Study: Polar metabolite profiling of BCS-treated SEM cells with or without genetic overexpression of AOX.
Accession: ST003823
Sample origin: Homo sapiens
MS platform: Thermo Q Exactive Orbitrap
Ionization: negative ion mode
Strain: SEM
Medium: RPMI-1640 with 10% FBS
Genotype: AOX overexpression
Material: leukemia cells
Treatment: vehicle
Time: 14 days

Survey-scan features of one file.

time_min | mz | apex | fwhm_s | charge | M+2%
2.38 | 348.978 | 7.3e4 | 6 | - | -
2.41 | 146.025 | 1.1e5 | 30 | - | -
2.41 | 71.014 | 1.1e5 | 44 | - | -
2.41 | 768.556 | 6.4e4 | 6 | - | -
2.41 | 201.077 | 6.1e4 | 17 | - | -
2.43 | 93.034 | 3.2e5 | 41 | - | -
2.43 | 199.007 | 1.6e5 | 20 | - | -
2.43 | 396.947 | 7.1e4 | 12 | - | -
2.43 | 199.061 | 6.2e4 | 8 | - | -
2.43 | 743.545 | 6.1e4 | 6 | - | -
2.45 | 411.037 | 6.2e4 | 15 | - | -
2.46 | 148.946 | 9.9e4 | 9 | - | -
2.46 | 169.123 | 7.5e4 | 12 | - | -
2.46 | 122.033 | 6.0e4 | 8 | - | -
2.48 | 148.988 | 1.8e5 | 9 | - | -
2.48 | 113.061 | 8.5e4 | 15 | - | -
2.48 | 133.087 | 7.9e4 | 45 | - | -
2.48 | 113.024 | 7.4e4 | 29 | - | -
2.51 | 178.984 | 3.7e5 | 20 | - | -
2.51 | 172.991 | 1.3e5 | 11 | - | -
2.51 | 187.061 | 1.2e5 | 38 | - | -
2.51 | 212.002 | 7.5e4 | 24 | - | -
2.51 | 211.134 | 7.5e4 | 29 | - | -
2.51 | 179.006 | 5.9e4 | 8 | - | -
2.51 | 123.008 | 5.6e4 | 9 | - | -
2.53 | 483.023 | 1.5e5 | 23 | - | -
2.53 | 137.024 | 1.4e5 | 23 | - | -
2.53 | 103.040 | 8.9e4 | 36 | - | -
2.53 | 219.968 | 5.9e4 | 9 | - | -
2.53 | 111.020 | 5.4e4 | 11 | - | -
2.55 | 279.233 | 4.3e5 | 3 | - | -
2.56 | 148.987 | 2.6e5 | 11 | - | -
2.56 | 136.016 | 7.5e4 | 17 | - | -
2.56 | 171.012 | 6.0e4 | 11 | - | -
2.58 | 398.970 | 6.6e4 | 23 | - | -
2.58 | 381.981 | 4.0e5 | 15 | - | -
2.58 | 151.040 | 3.4e5 | 77 | - | -
2.58 | 179.055 | 2.0e5 | 11 | - | -
2.58 | 178.927 | 2.0e5 | 8 | - | -
2.58 | 148.945 | 1.3e5 | 9 | - | -
2.58 | 149.041 | 1.2e5 | 9 | - | -
2.58 | 100.985 | 7.9e4 | 20 | - | -
2.58 | 728.562 | 5.6e4 | 15 | - | -
2.58 | 133.017 | 5.5e4 | 8 | - | -
2.58 | 605.971 | 5.5e4 | 18 | 1 | -
2.61 | 93.019 | 8.5e4 | 29 | - | -
2.61 | 172.142 | 8.1e4 | 14 | - | -
2.61 | 198.990 | 7.0e4 | 8 | - | -
2.61 | 183.012 | 5.5e4 | 8 | - | -
2.61 | 173.045 | 5.2e4 | 11 | - | -
2.63 | 143.108 | 9.5e5 | 29 | - | -
2.63 | 74.991 | 2.3e5 | 99 | - | -
2.63 | 151.981 | 1.5e5 | 26 | - | -
2.63 | 182.987 | 1.2e5 | 20 | - | -
2.63 | 222.992 | 9.8e4 | 6 | - | -
2.63 | 123.008 | 7.0e4 | 9 | - | -
2.63 | 111.045 | 6.8e4 | 14 | - | -
2.63 | 173.018 | 6.5e4 | 14 | - | -
2.63 | 382.984 | 6.4e4 | 13 | - | -
2.66 | 121.029 | 7.8e5 | 77 | - | -
2.66 | 179.058 | 1.8e5 | 8 | - | -
2.66 | 151.001 | 9.2e4 | 15 | - | -
2.66 | 170.991 | 7.9e4 | 8 | - | -
2.66 | 139.994 | 7.3e4 | 20 | - | -
2.66 | 88.004 | 7.0e4 | 17 | - | -
2.66 | 123.045 | 6.8e4 | 15 | - | -
2.66 | 139.076 | 5.2e4 | 14 | - | -
2.69 | 139.023 | 1.8e5 | 71 | - | -
2.69 | 185.112 | 1.4e5 | 86 | - | -
2.69 | 213.149 | 7.1e4 | 6 | - | -
2.69 | 372.067 | 6.1e4 | 83 | - | -
2.69 | 221.022 | 5.6e4 | 11 | - | -
2.69 | 139.007 | 5.5e4 | 17 | - | -
2.69 | 222.893 | 5.3e4 | 11 | - | -
2.71 | 178.984 | 4.8e5 | 15 | - | -
2.71 | 92.022 | 1.6e5 | 95 | - | -
2.71 | 248.080 | 1.2e5 | 6 | - | -
2.71 | 93.001 | 8.8e4 | 44 | - | -
2.71 | 194.006 | 6.8e4 | 12 | - | -
2.71 | 221.945 | 6.3e4 | 5 | - | -
2.71 | 410.959 | 6.1e4 | 14 | - | -
2.74 | 148.988 | 3.6e5 | 23 | - | -
2.74 | 95.014 | 6.0e4 | 6 | - | -
2.76 | 262.974 | 9.1e4 | 44 | - | -
2.76 | 219.968 | 8.0e4 | 27 | - | -
2.76 | 170.991 | 7.2e4 | 14 | - | -
2.76 | 225.149 | 7.1e4 | 14 | - | -
2.76 | 351.965 | 5.5e4 | 15 | - | -
2.76 | 508.945 | 5.4e4 | 29 | - | -
2.79 | 115.040 | 3.3e5 | 109 | - | -
2.79 | 83.014 | 2.2e5 | 11 | - | -
2.79 | 148.989 | 2.2e5 | 6 | - | -
2.79 | 151.000 | 1.1e5 | 9 | - | -
2.79 | 149.045 | 9.3e4 | 6 | - | -
2.79 | 225.981 | 8.7e4 | 36 | - | -
2.79 | 243.160 | 6.3e4 | 5 | - | -
2.81 | 165.992 | 4.6e5 | 72 | - | -
2.81 | 149.994 | 3.3e5 | 63 | - | -
2.81 | 171.066 | 1.7e5 | 97 | - | -
2.81 | 310.003 | 1.1e5 | 12 | - | -
2.81 | 159.066 | 1.0e5 | 44 | - | -
2.81 | 123.009 | 8.4e4 | 9 | - | -
2.81 | 161.036 | 7.7e4 | 26 | - | -
2.81 | 138.990 | 7.3e4 | 21 | - | -
2.81 | 96.970 | 6.4e4 | 11 | - | -
2.84 | 126.011 | 1.1e6 | 14 | 1 | 34
2.84 | 178.984 | 5.0e5 | 26 | - | -
2.84 | 166.985 | 2.8e5 | 72 | - | -
2.84 | 469.956 | 2.5e5 | 39 | - | -
2.84 | 549.950 | 1.9e5 | 18 | 1 | 24
2.84 | 172.958 | 1.4e5 | 8 | - | -
2.84 | 121.983 | 1.4e5 | 38 | - | -
2.84 | 170.009 | 1.4e5 | 9 | - | -
2.84 | 149.002 | 1.2e5 | 15 | - | -
2.84 | 389.986 | 1.2e5 | 14 | - | -
2.84 | 178.925 | 1.1e5 | 9 | - | -
2.84 | 413.942 | 9.7e4 | 23 | - | -
2.84 | 114.019 | 7.9e4 | 38 | - | -
2.84 | 145.123 | 7.0e4 | 23 | - | -
2.84 | 788.549 | 7.0e4 | 6 | - | -
2.84 | 121.998 | 7.0e4 | 9 | - | -
2.84 | 194.006 | 6.8e4 | 8 | - | -
2.84 | 123.056 | 6.6e4 | 8 | - | -
2.84 | 115.003 | 6.5e4 | 11 | - | -
2.84 | 153.092 | 6.0e4 | 14 | - | -
2.84 | 730.901 | 5.2e4 | 15 | - | -
2.86 | 306.966 | 9.6e4 | 20 | - | -
2.86 | 122.995 | 5.4e5 | 60 | - | -
2.86 | 149.000 | 3.5e5 | 59 | - | -
2.86 | 449.970 | 3.0e5 | 51 | 1 | -
2.86 | 192.067 | 1.8e5 | 33 | - | -
2.86 | 149.042 | 1.6e5 | 20 | - | -
2.86 | 364.061 | 1.4e5 | 24 | - | -
2.86 | 750.549 | 1.0e5 | 17 | - | -
2.86 | 137.997 | 8.8e4 | 14 | - | -
2.86 | 126.905 | 7.3e4 | 21 | - | -
2.86 | 518.931 | 6.9e4 | 9 | - | -
2.86 | 173.045 | 6.9e4 | 12 | - | -
2.86 | 135.971 | 6.4e4 | 11 | - | -
2.86 | 118.030 | 6.3e4 | 20 | - | -
2.86 | 141.056 | 6.1e4 | 18 | - | -
2.89 | 179.989 | 3.8e5 | 69 | - | -
2.89 | 179.055 | 2.5e5 | 11 | - | -
2.89 | 148.023 | 2.4e5 | 66 | - | -
2.89 | 714.927 | 2.2e5 | 33 | - | -
2.89 | 470.949 | 1.6e5 | 12 | - | -
2.89 | 194.996 | 1.0e5 | 6 | - | -
2.89 | 133.017 | 9.3e4 | 21 | - | -
2.89 | 116.080 | 7.0e4 | 8 | - | -
2.89 | 155.108 | 6.7e4 | 14 | - | -
2.89 | 153.979 | 6.4e4 | 14 | - | -
2.89 | 195.030 | 6.2e4 | 6 | - | -
2.89 | 198.954 | 6.0e4 | 6 | - | -
2.89 | 350.975 | 5.9e4 | 11 | - | -
2.89 | 150.993 | 5.2e4 | 6 | - | -
2.91 | 122.007 | 6.6e5 | 50 | - | -
2.91 | 222.970 | 1.6e5 | 30 | - | -
2.91 | 144.030 | 1.1e5 | 18 | - | -
2.91 | 440.954 | 1.0e5 | 47 | - | -
2.91 | 220.147 | 9.2e4 | 5 | - | -
2.91 | 84.009 | 9.1e4 | 20 | - | -
2.91 | 182.988 | 9.1e4 | 9 | - | -
2.91 | 151.998 | 7.9e4 | 44 | - | -
2.91 | 236.105 | 7.3e4 | 12 | - | -
2.91 | 145.087 | 6.9e4 | 6 | - | -
2.91 | 223.134 | 5.9e4 | 20 | - | -
2.91 | 224.028 | 5.5e4 | 5 | - | -
2.91 | 422.943 | 5.2e4 | 30 | - | -
2.94 | 180.996 | 2.7e5 | 65 | - | -
2.94 | 143.071 | 2.6e5 | 92 | - | -
2.94 | 224.986 | 1.7e5 | 23 | - | -
2.94 | 102.002 | 1.6e5 | 9 | - | -
2.94 | 484.926 | 1.5e5 | 36 | - | -
2.94 | 429.022 | 1.3e5 | 13 | 1 | -
2.94 | 715.929 | 8.2e4 | 17 | - | -
2.94 | 139.076 | 6.9e4 | 6 | - | -
2.94 | 433.027 | 5.9e4 | 12 | - | -
2.94 | 125.061 | 5.5e4 | 9 | - | -
2.96 | 394.965 | 3.9e5 | 3 | 1 | -
2.96 | 422.996 | 3.3e5 | 3 | 1 | -
2.96 | 379.007 | 3.3e5 | 3 | - | -
2.96 | 434.070 | 1.1e5 | 27 | 1 | -
2.96 | 194.011 | 1.0e6 | 82 | - | -
2.96 | 195.003 | 5.5e5 | 75 | - | -
2.96 | 120.009 | 3.7e5 | 82 | 1 | -
2.96 | 132.012 | 1.2e5 | 11 | - | -
2.96 | 113.061 | 7.5e4 | 32 | - | -
2.96 | 163.985 | 7.4e4 | 33 | - | -
2.96 | 213.150 | 6.7e4 | 23 | - | -
2.96 | 241.119 | 6.7e4 | 12 | - | -
2.96 | 258.921 | 5.9e4 | 21 | - | -
2.99 | 178.984 | 5.5e5 | 9 | - | -
2.99 | 407.001 | 3.5e5 | 27 | - | -
2.99 | 190.054 | 2.4e5 | 23 | - | -
2.99 | 178.930 | 2.2e5 | 17 | - | -
2.99 | 179.003 | 2.0e5 | 33 | - | -
2.99 | 148.947 | 1.7e5 | 14 | - | -
2.99 | 298.047 | 1.4e5 | 4 | - | -
2.99 | 500.920 | 1.3e5 | 30 | - | -
2.99 | 98.025 | 1.1e5 | 62 | - | -
